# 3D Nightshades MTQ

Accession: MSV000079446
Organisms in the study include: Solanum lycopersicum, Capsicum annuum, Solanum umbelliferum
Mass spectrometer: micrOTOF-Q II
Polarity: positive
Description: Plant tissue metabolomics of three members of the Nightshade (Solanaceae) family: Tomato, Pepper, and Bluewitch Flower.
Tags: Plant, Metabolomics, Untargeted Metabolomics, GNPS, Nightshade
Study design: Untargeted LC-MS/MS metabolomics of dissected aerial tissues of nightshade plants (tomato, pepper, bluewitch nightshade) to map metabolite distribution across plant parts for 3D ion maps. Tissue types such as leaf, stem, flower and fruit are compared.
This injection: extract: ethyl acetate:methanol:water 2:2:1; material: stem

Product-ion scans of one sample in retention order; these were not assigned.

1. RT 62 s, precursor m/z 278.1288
110.1001 (8), 140.1094 (4), 146.0598 (3), 151.0403 (100), 152.0420 (6)

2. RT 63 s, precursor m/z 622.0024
233.1252 (5), 289.9453 (10), 290.9274 (7), 291.9419 (15), 329.9637 (7), 331.9500 (14), 349.9655 (13), 351.9619 (19), 353.9508 (7), 371.9709 (8), 373.9753 (9), 391.9700 (8), 393.9716 (32), 395.9584 (5), 411.9782 (17), 413.9786 (19), 415.9724 (11), 455.9875 (15), 457.9770 (13), 475.9890 (22), 477.9934 (28), 494.0130 (5), 495.9867 (6), 520.0073 (6), 540.0074 (100), 541.0168 (10), 558.0146 (22), 559.0186 (8)

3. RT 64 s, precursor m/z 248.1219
121.0236 (12), 124.1131 (100), 125.1154 (15), 232.0998 (7)

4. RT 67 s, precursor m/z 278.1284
151.0402 (100), 152.0418 (3)

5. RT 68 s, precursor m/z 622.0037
269.9450 (17), 274.9322 (12), 287.9449 (8), 289.9493 (12), 290.9293 (18), 291.9365 (10), 292.9260 (8), 309.9535 (12), 311.9476 (8), 329.9565 (11), 331.9554 (26), 333.9518 (10), 349.9642 (11), 351.9575 (12), 393.9705 (39), 395.9675 (8), 413.9727 (27), 414.9579 (9), 415.9637 (19), 455.9841 (39), 457.9798 (10), 475.9906 (39), 477.9855 (33), 478.9920 (8), 540.0035 (100), 541.0007 (16), 558.0155 (43), 559.0224 (8)

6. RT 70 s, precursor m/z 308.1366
124.1189 (28), 177.0531 (14), 181.0491 (100)

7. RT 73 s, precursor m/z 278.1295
140.1048 (6), 151.0404 (100)

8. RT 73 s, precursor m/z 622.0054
269.9300 (8), 274.9369 (12), 287.9496 (9), 289.9520 (11), 290.9264 (15), 291.9352 (12), 311.9468 (11), 329.9613 (11), 331.9543 (30), 333.9478 (13), 349.9681 (10), 351.9605 (17), 352.9420 (9), 353.9486 (8), 373.9652 (10), 391.9647 (12), 393.9711 (38), 411.9963 (7), 413.9795 (19), 415.9706 (11), 455.9853 (26), 475.9923 (45), 477.9867 (39), 478.9914 (13), 494.0064 (8), 540.0043 (100), 541.0015 (12), 558.0179 (38)

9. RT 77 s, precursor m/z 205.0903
117.0603 (4), 118.0653 (27), 130.0649 (7), 132.0808 (19), 142.0655 (9), 143.0722 (14), 144.0796 (26), 146.0601 (100), 147.0609 (19), 159.0918 (12), 170.0600 (12), 188.0714 (35), 189.0768 (4)

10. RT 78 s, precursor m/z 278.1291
140.1121 (3), 151.0401 (100), 152.0442 (9), 263.1092 (6)

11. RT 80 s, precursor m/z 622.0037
177.0527 (9), 248.9209 (11), 264.1260 (10), 267.9424 (9), 269.9386 (8), 278.1340 (10), 289.9461 (13), 309.9503 (10), 329.9584 (9), 331.9541 (27), 333.9478 (11), 336.9537 (10), 349.9615 (14), 351.9572 (12), 373.9717 (9), 393.9713 (58), 395.9650 (9), 411.9653 (14), 413.9715 (16), 415.9707 (21), 440.1880 (8), 455.9908 (34), 457.9879 (9), 475.9932 (44), 477.9857 (44), 540.0015 (100), 541.0005 (25), 558.0158 (51)

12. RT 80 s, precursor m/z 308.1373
124.1155 (17), 181.0505 (100), 251.0822 (5), 270.2770 (6)

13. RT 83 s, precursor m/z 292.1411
124.1125 (100), 168.0640 (50), 277.1469 (23)

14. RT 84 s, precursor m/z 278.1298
110.0977 (4), 140.1062 (8), 151.0400 (100), 152.0448 (5)

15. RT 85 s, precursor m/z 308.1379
124.1150 (39), 147.0476 (7), 181.0520 (100), 182.0552 (27), 203.0732 (10)

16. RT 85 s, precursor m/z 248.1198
110.0998 (36), 121.0276 (100)

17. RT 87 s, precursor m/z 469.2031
114.1029 (5), 144.0681 (5), 145.0268 (6), 156.1193 (5), 177.0555 (73), 178.0611 (5), 247.1471 (6), 248.1342 (7), 249.1317 (3), 257.1677 (3), 264.1230 (3), 265.1519 (6), 266.1599 (4), 278.1344 (5), 290.1503 (21), 291.1466 (6), 307.1773 (100), 308.1564 (36), 309.1540 (8), 331.1750 (5), 332.1655 (4), 349.1879 (20), 350.1990 (3), 373.1803 (6), 374.1748 (3), 433.2054 (7), 451.2225 (5), 467.1892 (8)

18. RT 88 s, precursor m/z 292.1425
124.1141 (62), 126.1133 (16), 147.0443 (41), 151.0397 (100), 179.0645 (17), 207.0683 (19), 217.1310 (12), 279.1183 (12)

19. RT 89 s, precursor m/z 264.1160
121.0295 (100), 122.0322 (10), 126.0918 (31), 145.0297 (4), 177.0557 (7)

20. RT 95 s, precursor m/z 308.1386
110.0829 (4), 126.0131 (7), 140.1088 (5), 145.0243 (8), 147.0376 (9), 153.0602 (5), 157.0685 (6), 171.0689 (8), 177.0576 (16), 181.0505 (100), 182.0578 (6), 183.0530 (7), 251.1024 (6), 293.1113 (5)

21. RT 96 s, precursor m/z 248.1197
110.0917 (29), 120.0458 (22), 121.0280 (100), 139.0576 (23)

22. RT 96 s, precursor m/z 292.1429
124.1137 (49), 126.0930 (27), 129.1180 (11), 147.0451 (100), 151.0398 (94), 152.0441 (16), 167.0364 (12), 175.0403 (9), 207.0683 (16), 219.0930 (14), 279.0953 (14), 280.0936 (11)

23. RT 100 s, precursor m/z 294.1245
119.0519 (7), 123.0495 (9), 124.1165 (23), 125.1131 (9), 126.0942 (9), 129.1107 (5), 147.0448 (37), 148.0463 (10), 151.0403 (95), 152.0422 (7), 162.0871 (5), 166.0464 (15), 175.0355 (26), 179.0295 (5), 184.0870 (6), 207.0717 (5), 217.0385 (5), 221.0317 (7), 262.0929 (4), 278.1334 (6), 292.1540 (100)

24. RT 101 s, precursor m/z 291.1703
124.1123 (100), 146.0750 (23), 147.0423 (38), 148.0463 (23), 151.0413 (48), 163.0688 (20), 164.0654 (16), 207.0717 (22), 275.1476 (17), 289.1282 (25)

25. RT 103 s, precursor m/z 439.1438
124.1119 (36), 163.0513 (14), 178.0508 (21), 202.0638 (30), 219.0635 (14), 234.1284 (22), 241.0952 (25), 245.1007 (23), 246.1047 (14), 248.1274 (20), 255.1206 (24), 259.1177 (18), 271.0898 (19), 278.1307 (42), 301.1299 (18), 302.1104 (14), 305.1354 (27), 319.1192 (25), 360.1761 (15), 422.1365 (20), 436.2267 (16), 437.2215 (100)

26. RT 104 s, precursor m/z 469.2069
124.1121 (35), 125.1116 (9), 137.0237 (15), 155.1037 (5), 177.0522 (19), 179.0324 (8), 193.0456 (5), 195.0273 (22), 205.0459 (8), 219.0386 (8), 231.0257 (7), 248.1302 (6), 249.0367 (9), 261.0392 (16), 278.1380 (5), 279.0521 (10), 290.1495 (9), 297.0620 (13), 299.0549 (11), 304.1584 (13), 305.1630 (11), 306.1705 (100), 307.1794 (35), 311.0441 (7), 315.0692 (5), 329.0709 (21), 466.2098 (38), 467.2086 (19)

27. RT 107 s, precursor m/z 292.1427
124.1123 (100), 125.1181 (10), 147.1013 (7), 151.0430 (12), 161.0561 (6), 200.0232 (7), 207.0678 (6), 247.1497 (9), 275.1370 (5), 278.1303 (8)

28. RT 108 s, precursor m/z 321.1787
120.0779 (22), 124.1108 (100), 177.0538 (59), 304.1521 (28), 306.1421 (22), 319.1763 (22), 321.1834 (47)

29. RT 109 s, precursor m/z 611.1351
311.0551 (37), 323.0555 (24), 341.0676 (100), 342.0715 (19), 353.0664 (53), 354.0706 (10), 365.0681 (33), 367.0785 (14), 371.0770 (30), 377.0664 (11), 379.0770 (10), 381.0995 (16), 395.0757 (62), 396.0786 (20), 407.0764 (32), 408.0703 (12), 419.0764 (29), 425.0851 (43), 426.0871 (10), 437.0881 (33), 438.0917 (11), 443.0958 (25), 455.0970 (29), 473.1045 (35), 474.1050 (13), 479.0991 (12), 497.1084 (19), 539.1182 (12)

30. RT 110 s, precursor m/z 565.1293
278.1417 (21), 292.1458 (13), 295.0605 (26), 307.0596 (20), 325.0734 (52), 326.0726 (16), 337.0721 (65), 339.0763 (13), 349.0717 (27), 351.0873 (18), 355.0826 (17), 361.0711 (13), 367.0820 (17), 379.0838 (74), 380.0883 (17), 391.0785 (59), 397.0927 (31), 403.0857 (17), 409.0920 (100), 410.0926 (16), 415.0776 (23), 421.0957 (30), 427.1025 (31), 433.0891 (22), 457.0997 (19), 481.1170 (15), 493.1190 (16), 511.1182 (19)

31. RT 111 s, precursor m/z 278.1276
110.0965 (5), 151.0416 (100), 152.0440 (8)

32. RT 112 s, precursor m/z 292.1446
124.1133 (100), 125.1153 (17), 147.0454 (3), 151.0406 (26), 207.0704 (6), 277.1331 (8)

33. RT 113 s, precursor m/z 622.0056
245.9395 (7), 269.9394 (13), 274.9322 (15), 278.1411 (21), 287.9531 (6), 289.9453 (14), 290.9255 (10), 291.9426 (9), 309.9550 (7), 311.9508 (10), 329.9558 (13), 331.9514 (19), 332.9484 (6), 333.9499 (8), 336.9456 (8), 351.9582 (13), 352.9399 (7), 393.9680 (39), 395.9594 (8), 411.9772 (7), 413.9714 (14), 415.9771 (22), 455.9853 (12), 457.9750 (14), 475.9887 (37), 477.9850 (48), 540.0042 (100), 558.0142 (38)

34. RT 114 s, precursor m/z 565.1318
278.1388 (24), 292.1519 (73), 293.1609 (36), 295.0607 (33), 307.0566 (43), 325.0704 (45), 333.0795 (19), 335.0882 (21), 337.0738 (85), 349.0794 (23), 351.0873 (22), 355.0778 (38), 361.0729 (23), 363.0869 (24), 379.0823 (100), 380.0867 (21), 391.0816 (63), 392.0800 (20), 397.0962 (23), 403.0813 (32), 409.0902 (91), 427.0977 (34), 433.0866 (33), 445.0861 (28), 475.0976 (24), 481.1175 (27), 493.1070 (20), 511.1210 (36)

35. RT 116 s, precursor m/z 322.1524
124.1119 (100), 125.1184 (9), 140.1020 (5), 151.0712 (6), 163.0754 (5), 175.0785 (8), 178.0592 (6), 181.0573 (6), 193.0439 (7), 303.1531 (8), 304.1592 (11), 305.1600 (5), 306.1266 (8), 307.1483 (6), 316.1465 (6), 318.1858 (8)

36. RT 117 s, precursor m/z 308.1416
153.0564 (4), 181.0504 (100), 182.0521 (7)

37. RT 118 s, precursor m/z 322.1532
124.1129 (100), 125.1133 (11), 175.0823 (4), 177.0559 (3), 181.0511 (14), 182.0540 (3), 306.1289 (4), 307.1431 (9), 308.1441 (3), 320.1844 (9)

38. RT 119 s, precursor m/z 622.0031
274.9328 (10), 309.9570 (10), 311.9506 (12), 325.0731 (13), 329.9558 (9), 331.9530 (22), 333.9496 (9), 349.9617 (8), 351.9628 (13), 355.0800 (33), 367.0811 (11), 373.9651 (11), 379.0863 (9), 391.9749 (8), 393.9676 (27), 409.0861 (12), 413.9784 (23), 415.9727 (13), 421.0935 (21), 439.1024 (10), 451.0945 (12), 455.9900 (23), 469.1025 (10), 475.9911 (28), 477.9873 (44), 540.0040 (100), 541.0073 (12), 558.0153 (39)

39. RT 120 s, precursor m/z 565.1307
167.0704 (30), 295.0602 (28), 307.0603 (27), 325.0700 (72), 337.0733 (64), 349.0696 (47), 355.0842 (26), 361.0702 (27), 375.0862 (19), 379.0799 (100), 380.0840 (21), 383.1490 (25), 391.0820 (58), 392.0841 (32), 397.0967 (19), 403.0812 (21), 409.0907 (84), 410.0944 (17), 421.0941 (21), 427.0981 (35), 433.0903 (21), 439.0966 (18), 445.0972 (16), 451.0982 (21), 475.1054 (23), 481.1126 (22), 493.1057 (27), 511.1228 (25)

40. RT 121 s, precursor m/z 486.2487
124.1117 (24), 125.1168 (4), 322.2026 (7), 324.2177 (100), 325.2202 (27), 333.0864 (3), 382.0973 (3), 414.1140 (7), 436.1299 (4), 468.2570 (10), 484.2486 (20)

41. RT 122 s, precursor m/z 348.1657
124.1122 (100), 175.0356 (28), 187.1516 (14), 207.0696 (26), 240.0472 (16), 304.1594 (14), 331.1586 (30), 332.1469 (28), 334.1580 (17), 346.1733 (25)

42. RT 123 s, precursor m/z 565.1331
295.0590 (36), 307.0596 (27), 321.0733 (15), 325.0721 (80), 326.0725 (16), 337.0697 (64), 338.0734 (18), 349.0695 (52), 351.0832 (22), 355.0816 (25), 361.0699 (27), 363.0868 (22), 379.0812 (99), 380.0833 (22), 391.0812 (80), 392.0823 (25), 403.0789 (18), 409.0909 (100), 410.0915 (24), 421.0922 (17), 427.1001 (39), 433.0903 (24), 445.0926 (15), 457.1035 (20), 475.1003 (16), 481.1111 (17), 493.1123 (23), 511.1218 (30)

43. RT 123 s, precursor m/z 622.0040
269.9370 (7), 274.9328 (6), 287.9549 (6), 289.9408 (13), 290.9304 (7), 309.9464 (7), 317.1601 (7), 318.1692 (8), 329.9615 (7), 331.9573 (16), 351.9540 (17), 353.9561 (8), 373.9715 (11), 391.9797 (6), 393.9715 (33), 395.9743 (9), 411.9862 (7), 413.9749 (14), 414.9653 (6), 415.9753 (13), 455.9889 (17), 457.9781 (8), 475.9950 (29), 477.9865 (31), 540.0033 (100), 541.0034 (10), 558.0131 (28), 559.0084 (7)

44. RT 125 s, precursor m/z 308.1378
119.0498 (33), 121.0625 (12), 124.1129 (69), 125.1219 (15), 130.0450 (16), 131.0518 (20), 133.0242 (15), 135.0433 (21), 137.0588 (49), 140.1079 (55), 147.0470 (87), 148.0462 (21), 149.0581 (26), 150.0673 (62), 153.0519 (12), 158.9978 (16), 161.0666 (26), 162.0679 (52), 164.0431 (14), 177.0060 (14), 179.0720 (16), 180.0785 (13), 181.0518 (100), 182.0547 (11), 224.0977 (16), 274.1455 (18), 287.1514 (16), 288.1575 (38)

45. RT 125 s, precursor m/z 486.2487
124.1123 (21), 125.1178 (3), 322.2006 (10), 324.2172 (100), 325.2191 (19), 333.0767 (7), 335.0829 (3), 382.0901 (5), 383.1035 (5), 414.1212 (6), 436.1366 (4), 468.2539 (11), 469.2543 (5), 484.2508 (21)

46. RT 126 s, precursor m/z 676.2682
124.1151 (100), 125.1180 (41), 175.0476 (29), 207.0624 (20), 299.1817 (21), 308.1349 (21), 309.1393 (18), 317.1622 (20), 318.1645 (37), 319.1613 (31), 337.1394 (15), 399.1025 (17), 432.1365 (13), 458.2187 (26), 483.2308 (17), 493.3318 (27), 511.1442 (13), 514.2268 (14), 657.2606 (13), 673.2645 (17), 674.2916 (17)

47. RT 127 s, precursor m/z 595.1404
325.0689 (34), 337.0723 (32), 351.0856 (12), 355.0813 (42), 367.0803 (49), 369.0910 (12), 379.0798 (31), 381.0904 (13), 385.0938 (16), 391.0833 (28), 395.0918 (14), 397.0906 (17), 409.0910 (79), 410.0983 (24), 421.0914 (43), 422.0949 (18), 439.0985 (100), 440.1042 (15), 457.1075 (29), 458.1070 (12), 463.1007 (25), 464.1017 (13), 487.1036 (12), 493.1123 (14), 505.1176 (12), 511.1230 (14), 523.1271 (18), 541.1320 (22)

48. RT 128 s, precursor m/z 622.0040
269.9416 (8), 274.9271 (9), 287.9482 (14), 288.9331 (8), 289.9449 (10), 290.9230 (8), 309.9591 (8), 311.9576 (8), 313.0676 (13), 329.9625 (13), 331.9514 (16), 349.9657 (10), 351.9591 (27), 373.9670 (11), 391.9714 (14), 393.9683 (33), 413.9735 (24), 415.9725 (17), 455.9872 (26), 457.9790 (8), 475.9913 (23), 477.9864 (44), 478.9786 (8), 540.0029 (100), 541.0020 (12), 558.0146 (35), 559.0158 (9), 620.2382 (14)

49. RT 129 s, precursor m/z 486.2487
124.1134 (32), 322.2005 (32), 323.2056 (6), 324.2173 (100), 325.2183 (33), 326.2231 (5), 382.0956 (3), 414.1126 (5), 421.3068 (6), 468.2581 (17), 469.2526 (7), 470.1714 (4), 484.2509 (50)

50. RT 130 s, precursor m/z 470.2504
124.1140 (15), 129.1162 (6), 130.0887 (7), 153.0520 (7), 211.1516 (15), 249.1027 (4), 283.1012 (6), 287.1260 (6), 292.2261 (9), 294.1795 (5), 308.1925 (17), 309.1808 (8), 313.1085 (5), 353.2552 (4), 390.1963 (7), 407.2786 (4), 415.7296 (4), 418.2147 (5), 421.2982 (10), 422.3260 (7), 423.2987 (6), 425.2253 (6), 452.2047 (5), 454.2385 (7), 466.2329 (9), 467.2500 (24), 468.2512 (33), 470.2556 (100)

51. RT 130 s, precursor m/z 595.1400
325.0732 (30), 337.0705 (30), 341.0696 (27), 353.0695 (16), 355.0800 (58), 367.0776 (47), 377.1072 (15), 379.0813 (30), 385.0905 (25), 391.0806 (27), 393.0936 (17), 397.0920 (16), 409.0894 (100), 421.0888 (23), 427.1031 (22), 433.0999 (20), 439.0998 (41), 445.1043 (22), 451.1000 (32), 457.1071 (27), 463.1054 (31), 469.1142 (24), 475.1005 (21), 481.1009 (28), 499.1153 (19), 523.1214 (19), 541.1346 (19), 559.1465 (21)
